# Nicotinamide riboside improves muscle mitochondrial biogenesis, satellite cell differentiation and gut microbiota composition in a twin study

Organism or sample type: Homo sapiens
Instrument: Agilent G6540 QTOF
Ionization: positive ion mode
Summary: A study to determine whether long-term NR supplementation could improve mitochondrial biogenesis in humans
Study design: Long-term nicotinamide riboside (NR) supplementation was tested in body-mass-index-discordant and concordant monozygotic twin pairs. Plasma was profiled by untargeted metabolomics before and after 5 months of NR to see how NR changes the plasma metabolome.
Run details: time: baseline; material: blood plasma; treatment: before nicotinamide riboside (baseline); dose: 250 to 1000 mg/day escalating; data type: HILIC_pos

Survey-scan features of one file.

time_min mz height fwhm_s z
1.91 294.254 4.5e2 6 -
1.92 476.277 1.5e3 6 -
1.92 708.508 7.5e2 4 -
1.92 333.303 6.8e2 4 -
1.92 224.131 3.8e2 17 -
1.93 530.323 2.1e3 4 1
1.93 483.408 1.6e3 32 -
1.93 626.301 1.6e3 4 1
1.93 243.181 1.0e3 4 -
1.93 552.306 9.0e2 4 -
1.93 285.299 7.8e2 13 -
1.93 709.515 6.5e2 3 -
1.93 756.552 3.7e2 4 -
1.94 155.119 5.1e2 7 -
1.94 422.343 4.8e2 6 -
1.94 266.106 4.2e2 6 -
1.96 199.129 8.1e2 11 -
1.96 452.277 7.9e2 4 -
1.96 570.258 7.5e2 4 -
1.96 679.511 5.7e2 20 -
1.96 257.223 5.7e2 10 -
1.96 299.138 5.0e2 6 -
1.96 386.125 4.2e2 15 -
1.96 145.076 3.8e2 7 -
1.97 192.105 1.4e3 3 -
1.97 337.142 1.1e3 11 -
1.97 615.180 6.7e2 2 -
1.97 381.343 6.2e2 13 -
1.97 508.336 6.2e2 4 -
1.97 195.149 5.9e2 15 -
1.97 551.209 5.8e2 4 -
1.97 490.285 5.1e2 6 -
1.97 665.461 4.8e2 26 -
1.97 334.307 4.3e2 7 -
1.97 142.122 3.7e2 9 -
1.98 1051.576 2.1e3 4 1
1.98 564.247 1.7e3 4 1
1.98 1073.562 8.9e2 3 1
1.98 453.395 7.7e2 10 -
1.98 168.123 7.3e2 6 -
1.98 313.153 6.7e2 4 -
1.98 428.383 6.6e2 7 -
1.98 354.336 3.7e2 6 -
1.99 235.120 8.1e2 2 -
1.99 141.102 4.4e2 5 -
1.99 462.312 4.3e2 6 -
1.99 585.477 3.9e2 24 -
2.00 550.289 1.8e3 6 1
2.00 527.435 1.3e3 15 -
2.00 1049.557 9.7e2 4 1
2.00 391.285 6.7e2 37 -
2.00 266.224 6.3e2 15 -
2.00 112.039 6.3e2 6 -
2.00 408.175 4.0e2 6 -
2.01 243.288 1.0e3 2 -
2.01 548.333 7.0e2 4 -
2.01 601.266 6.8e2 7 -
2.01 229.198 6.3e2 12 -
2.01 136.050 6.2e2 6 -
2.01 242.224 5.8e2 11 -
2.01 688.518 5.7e2 29 -
2.01 672.526 5.3e2 13 -
2.01 484.283 4.8e2 4 -
2.01 408.331 4.4e2 12 -
2.02 540.248 1.8e3 4 1
2.02 1025.560 1.6e3 4 1
2.02 591.181 6.4e2 4 -
2.02 601.213 5.9e2 4 -
2.02 272.231 5.4e2 11 -
2.02 309.299 4.6e2 9 -
2.02 1047.543 4.2e2 4 -
2.03 546.254 1.0e3 5 1
2.03 513.420 9.7e2 19 -
2.03 312.156 8.2e2 17 -
2.03 557.444 7.0e2 13 -
2.03 157.171 3.9e2 6 -
2.04 784.585 6.7e2 10 -
2.04 289.290 5.2e2 8 -
2.04 186.116 4.9e2 7 -
2.04 602.269 4.5e2 5 -
2.04 551.294 4.4e2 5 -
2.04 280.238 4.0e2 16 -
2.04 155.115 3.9e2 4 -
2.05 534.316 2.1e3 5 1
2.05 128.071 6.7e2 7 -
2.05 786.594 5.3e2 10 -
2.05 111.091 4.2e2 16 -
2.05 251.155 3.7e2 9 -
2.06 983.609 1.6e3 5 1
2.06 259.104 7.6e2 4 -
2.06 365.343 5.6e2 7 -
2.06 147.983 5.5e2 20 -
2.06 358.090 5.4e2 5 -
2.06 195.145 4.9e2 5 -
2.06 520.281 4.8e2 4 -
2.06 359.127 4.8e2 12 -
2.06 571.210 3.9e2 3 -
2.06 398.375 3.7e2 13 -
2.07 276.196 1.2e3 43 -
2.07 311.314 1.1e3 38 -
